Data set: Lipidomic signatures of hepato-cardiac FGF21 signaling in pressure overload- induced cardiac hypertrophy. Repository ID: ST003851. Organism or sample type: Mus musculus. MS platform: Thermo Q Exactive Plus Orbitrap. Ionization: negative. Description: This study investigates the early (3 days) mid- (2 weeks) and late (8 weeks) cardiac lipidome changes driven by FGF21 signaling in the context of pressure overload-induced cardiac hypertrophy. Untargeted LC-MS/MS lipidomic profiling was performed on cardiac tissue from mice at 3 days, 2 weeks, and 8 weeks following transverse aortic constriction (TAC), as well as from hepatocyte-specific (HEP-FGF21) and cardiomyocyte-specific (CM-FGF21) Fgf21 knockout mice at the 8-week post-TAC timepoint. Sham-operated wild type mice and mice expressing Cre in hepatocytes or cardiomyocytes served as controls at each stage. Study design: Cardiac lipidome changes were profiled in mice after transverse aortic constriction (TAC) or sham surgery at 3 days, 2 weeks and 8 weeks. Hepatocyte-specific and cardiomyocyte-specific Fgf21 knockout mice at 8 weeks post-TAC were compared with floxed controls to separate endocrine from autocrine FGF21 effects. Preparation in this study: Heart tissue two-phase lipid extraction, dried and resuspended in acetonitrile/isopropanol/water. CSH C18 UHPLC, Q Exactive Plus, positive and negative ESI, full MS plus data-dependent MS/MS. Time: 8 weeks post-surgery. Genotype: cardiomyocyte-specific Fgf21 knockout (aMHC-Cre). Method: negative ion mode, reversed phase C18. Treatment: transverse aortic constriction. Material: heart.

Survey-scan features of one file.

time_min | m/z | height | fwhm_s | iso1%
0.77 | 301.866 | 9.8e4 | 23 | -
0.77 | 337.856 | 6.2e4 | 30 | -
0.79 | 243.196 | 3.1e5 | 3 | -
0.79 | 341.888 | 9.6e4 | 16 | -
0.79 | 213.149 | 8.6e4 | 3 | -
0.79 | 314.869 | 8.0e4 | 11 | -
0.80 | 158.892 | 3.9e5 | 8 | -
0.80 | 245.824 | 3.8e5 | 40 | -
0.80 | 309.175 | 2.1e5 | 3 | -
0.80 | 176.858 | 1.2e5 | 14 | -
0.80 | 313.239 | 8.7e4 | 8 | -
0.80 | 666.061 | 8.5e4 | 3 | 62
0.81 | 225.185 | 9.4e4 | 3 | -
0.81 | 194.081 | 8.8e4 | 8 | -
0.81 | 279.164 | 8.4e4 | 5 | -
0.81 | 195.854 | 6.9e4 | 24 | -
0.81 | 300.866 | 5.8e4 | 27 | -
0.82 | 311.164 | 3.7e5 | 4 | 19
0.82 | 158.081 | 3.0e5 | 21 | -
0.82 | 275.169 | 1.0e5 | 4 | -
0.82 | 555.273 | 8.0e4 | 3 | -
0.82 | 394.297 | 6.9e4 | 3 | -
0.83 | 269.212 | 2.9e5 | 4 | -
0.83 | 353.201 | 1.5e5 | 4 | -
0.83 | 210.848 | 1.2e5 | 10 | -
0.83 | 458.313 | 1.1e5 | 4 | -
0.83 | 241.144 | 7.7e4 | 4 | -
0.83 | 170.832 | 6.3e4 | 15 | -
0.84 | 251.202 | 2.2e5 | 4 | -
0.84 | 586.316 | 2.2e5 | 5 | 31
0.84 | 208.097 | 1.5e5 | 3 | -
0.85 | 239.165 | 3.6e5 | 3 | -
0.85 | 190.858 | 1.1e5 | 12 | -
0.85 | 397.227 | 8.6e4 | 3 | -
0.87 | 248.826 | 3.6e5 | 37 | -
0.87 | 159.884 | 3.2e5 | 249 | -
0.87 | 174.860 | 2.5e5 | 12 | -
0.87 | 217.878 | 2.2e5 | 26 | -
0.87 | 197.851 | 8.4e4 | 13 | -
0.87 | 298.867 | 6.3e4 | 35 | -
0.88 | 562.316 | 1.4e5 | 6 | -
0.88 | 219.875 | 7.5e4 | 26 | -
0.88 | 192.855 | 7.5e4 | 26 | -
0.90 | 293.180 | 3.5e5 | 4 | -
0.90 | 277.217 | 5.9e4 | 8 | -
0.92 | 233.154 | 3.3e5 | 5 | -
0.92 | 552.310 | 2.1e5 | 3 | -
0.92 | 611.191 | 1.8e5 | 6 | -
0.92 | 326.184 | 7.3e4 | 7 | -
0.92 | 576.243 | 6.5e4 | 7 | -
0.94 | 227.201 | 1.4e5 | 4 | -
0.94 | 610.194 | 1.1e5 | 7 | -
0.94 | 512.299 | 7.7e4 | 4 | -
0.96 | 460.328 | 2.2e5 | 3 | -
0.96 | 640.326 | 1.2e5 | 4 | -
0.96 | 202.993 | 6.4e4 | 11 | -
0.98 | 538.316 | 3.1e5 | 5 | 28
0.98 | 504.310 | 2.9e5 | 7 | 28
0.98 | 241.181 | 2.2e5 | 3 | -
0.98 | 253.217 | 1.4e5 | 4 | -
0.98 | 859.588 | 1.3e5 | 11 | -
0.98 | 713.260 | 9.8e4 | 6 | 46
1.00 | 614.347 | 2.6e5 | 5 | 40
1.00 | 556.326 | 8.9e4 | 3 | -
1.00 | 712.262 | 8.1e4 | 5 | -
1.01 | 267.197 | 3.0e5 | 4 | -
1.02 | 486.344 | 3.0e5 | 4 | 37
1.02 | 526.294 | 1.9e5 | 4 | -
1.02 | 422.328 | 1.8e5 | 6 | -
1.02 | 528.273 | 1.2e5 | 4 | -
1.02 | 678.309 | 1.1e5 | 7 | -
1.02 | 160.917 | 6.2e4 | 9 | -
1.04 | 488.305 | 2.7e5 | 4 | -
1.04 | 514.320 | 2.3e5 | 7 | -
1.04 | 183.916 | 1.6e5 | 29 | -
1.04 | 468.333 | 1.6e5 | 3 | -
1.06 | 526.315 | 2.7e5 | 4 | 35
1.07 | 590.347 | 3.1e5 | 6 | 31
1.07 | 536.300 | 2.2e5 | 4 | 21
1.07 | 381.232 | 6.0e4 | 3 | -
1.08 | 464.270 | 2.7e5 | 3 | -
1.08 | 198.903 | 2.2e5 | 24 | -
1.10 | 245.895 | 2.5e5 | 23 | -
1.10 | 250.145 | 6.7e4 | 4 | -
1.11 | 158.892 | 3.3e5 | 12 | -
1.11 | 171.884 | 1.2e5 | 26 | -
1.11 | 349.817 | 6.7e4 | 25 | -
1.12 | 184.889 | 3.9e5 | 12 | -
1.12 | 249.149 | 1.4e5 | 4 | -
1.12 | 243.196 | 6.9e4 | 5 | -
1.12 | 552.331 | 6.3e4 | 6 | -
1.15 | 465.274 | 3.7e5 | 5 | -
1.15 | 929.565 | 3.2e5 | 3 | 47
1.15 | 567.201 | 1.9e5 | 5 | -
1.15 | 321.220 | 1.6e5 | 14 | -
1.15 | 564.204 | 1.5e5 | 5 | 32
1.15 | 613.207 | 1.5e5 | 5 | -
1.15 | 960.615 | 9.7e4 | 4 | -
1.15 | 532.266 | 8.9e4 | 4 | -
1.16 | 612.209 | 1.2e5 | 3 | -
1.17 | 161.884 | 4.0e5 | 10 | -
1.17 | 164.894 | 3.5e5 | 33 | -
1.17 | 230.988 | 6.0e4 | 11 | -
1.21 | 624.352 | 1.6e5 | 4 | -
1.21 | 959.612 | 1.6e5 | 6 | -
1.21 | 460.284 | 1.1e5 | 4 | -
1.21 | 469.030 | 5.9e4 | 33 | -
1.23 | 158.081 | 3.8e5 | 26 | -
1.23 | 480.300 | 2.8e5 | 4 | -
1.23 | 530.302 | 2.5e5 | 4 | -
1.23 | 557.321 | 2.3e5 | 5 | -
1.23 | 608.319 | 1.6e5 | 4 | -
1.23 | 269.212 | 1.5e5 | 3 | -
1.23 | 762.600 | 1.3e5 | 4 | 51
1.23 | 839.619 | 1.0e5 | 7 | 80
1.23 | 342.856 | 1.0e5 | 14 | -
1.23 | 444.333 | 1.0e5 | 4 | -
1.23 | 1061.679 | 8.1e4 | 4 | 56
1.23 | 532.299 | 7.5e4 | 4 | -
1.23 | 230.931 | 7.2e4 | 6 | -
1.23 | 367.004 | 6.2e4 | 18 | -
1.23 | 397.031 | 5.9e4 | 9 | -
1.23 | 152.996 | 5.8e4 | 9 | -
1.24 | 643.254 | 1.1e5 | 5 | -
1.24 | 355.020 | 8.4e4 | 16 | -
1.24 | 820.518 | 7.3e4 | 4 | -
1.24 | 212.997 | 6.9e4 | 11 | -
1.24 | 401.006 | 6.7e4 | 14 | -
1.24 | 365.025 | 6.6e4 | 23 | -
1.24 | 353.005 | 6.3e4 | 13 | -
1.24 | 185.002 | 6.2e4 | 13 | -
1.25 | 536.300 | 7.9e4 | 4 | -
1.28 | 470.349 | 1.2e5 | 5 | -
1.28 | 299.259 | 9.1e4 | 5 | -
1.28 | 212.997 | 5.8e4 | 3 | -
1.29 | 281.249 | 3.7e5 | 5 | 19
1.29 | 295.228 | 2.4e5 | 4 | -
1.29 | 506.325 | 9.5e4 | 9 | -
1.30 | 244.904 | 8.3e4 | 17 | -
1.32 | 240.911 | 1.4e5 | 27 | -
1.32 | 599.321 | 6.2e4 | 4 | -
1.32 | 176.858 | 5.8e4 | 4 | -
1.33 | 390.269 | 2.9e5 | 4 | -
1.33 | 584.358 | 2.0e5 | 4 | 31
1.33 | 178.858 | 1.2e5 | 3 | -
1.33 | 562.315 | 6.0e4 | 5 | -
1.34 | 198.864 | 2.8e5 | 26 | -
1.34 | 218.877 | 1.3e5 | 20 | -
1.36 | 450.359 | 6.2e4 | 3 | -
1.38 | 334.856 | 3.2e5 | 25 | -
1.38 | 524.336 | 2.5e5 | 5 | 36
1.38 | 207.878 | 1.2e5 | 25 | -
1.38 | 304.866 | 9.8e4 | 26 | -
1.39 | 241.825 | 6.9e4 | 24 | -
1.40 | 330.858 | 2.6e5 | 26 | -
1.40 | 210.848 | 7.5e4 | 13 | -
1.40 | 176.858 | 7.4e4 | 9 | -
1.40 | 182.856 | 6.3e4 | 27 | -
1.42 | 248.826 | 3.4e5 | 24 | -
1.42 | 161.912 | 1.1e5 | 25 | -
1.43 | 526.352 | 3.0e5 | 5 | 30
1.43 | 301.866 | 8.8e4 | 24 | -
1.43 | 494.326 | 7.8e4 | 4 | -
1.45 | 218.877 | 1.3e5 | 4 | -
1.48 | 228.853 | 6.2e4 | 22 | -
1.49 | 332.856 | 1.7e5 | 25 | -
1.50 | 161.893 | 3.3e5 | 15 | -
1.50 | 333.857 | 3.3e5 | 25 | -
1.50 | 183.916 | 1.7e5 | 26 | -
1.50 | 466.294 | 1.7e5 | 4 | -
1.50 | 218.877 | 1.3e5 | 3 | -
1.50 | 212.849 | 1.2e5 | 25 | -
1.50 | 302.865 | 7.6e4 | 24 | -
1.50 | 195.854 | 6.9e4 | 23 | -
1.50 | 552.368 | 6.2e4 | 5 | -
1.51 | 200.850 | 2.0e5 | 26 | -
1.52 | 245.824 | 3.5e5 | 25 | -
1.52 | 242.823 | 3.5e5 | 25 | -
1.53 | 174.860 | 1.2e5 | 26 | -
1.53 | 271.228 | 9.3e4 | 4 | -
1.53 | 341.884 | 8.3e4 | 23 | -
1.53 | 201.879 | 7.7e4 | 21 | -
1.53 | 197.851 | 6.7e4 | 24 | -
1.53 | 192.855 | 5.9e4 | 24 | -
1.54 | 180.858 | 2.0e5 | 24 | -
1.54 | 171.884 | 1.5e5 | 24 | -
1.54 | 177.859 | 1.4e5 | 25 | -
1.54 | 197.856 | 9.8e4 | 24 | -
1.54 | 376.836 | 7.2e4 | 24 | -
1.55 | 161.884 | 3.9e5 | 27 | -
1.55 | 216.853 | 2.7e5 | 26 | -
1.55 | 178.858 | 1.3e5 | 20 | -
1.55 | 204.878 | 8.8e4 | 24 | -
1.55 | 210.848 | 8.4e4 | 8 | -
1.55 | 708.410 | 6.0e4 | 5 | -
1.56 | 190.858 | 9.2e4 | 24 | -
1.57 | 245.895 | 3.3e5 | 26 | -
1.57 | 217.878 | 2.5e5 | 24 | -
1.57 | 218.877 | 1.5e5 | 6 | -
1.57 | 274.896 | 1.2e5 | 26 | -
